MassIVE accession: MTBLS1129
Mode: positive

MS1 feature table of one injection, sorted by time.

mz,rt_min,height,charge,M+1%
255.945,3.66,1.5e4,-,-
344.872,3.68,3.3e3,-,-
154.004,3.68,3.3e3,-,-
464.191,3.68,3.1e3,1,31
272.936,3.70,8.8e3,-,-
278.024,3.71,3.3e3,-,-
237.002,3.71,5.3e3,-,-
857.465,3.73,3.7e3,3,145
177.949,3.73,5.6e3,-,-
126.990,3.73,5.6e3,-,-
644.724,3.73,3.9e3,-,-
644.393,3.73,3.3e3,3,115
282.195,3.74,3.4e3,-,-
272.933,3.75,8.9e3,-,-
764.413,3.75,4.4e3,-,-
326.084,3.76,1.5e4,1,19
257.975,3.77,4.2e3,-,-
273.955,3.78,4.6e3,-,-
599.285,3.79,5.1e3,-,-
278.024,3.79,3.4e3,-,-
255.942,3.79,1.4e4,-,-
385.146,3.79,1.2e4,-,-
300.216,3.80,3.0e3,-,-
184.002,3.81,1.5e4,-,-
440.261,3.81,4.1e3,-,-
204.174,3.82,5.5e3,-,-
344.877,3.82,3.1e3,-,-
123.040,3.83,1.4e4,-,-
215.093,3.83,5.4e3,-,-
871.973,3.83,3.8e3,-,-
255.945,3.83,1.4e4,-,-
315.176,3.83,4.9e3,-,-
218.151,3.84,6.8e3,-,-
218.148,3.85,6.1e3,-,-
56.966,3.85,3.5e3,-,-
278.027,3.85,3.2e3,-,-
168.024,3.85,4.6e3,-,-
389.248,3.85,3.3e3,-,-
361.199,3.85,3.2e3,-,-
218.974,3.87,4.2e3,-,-
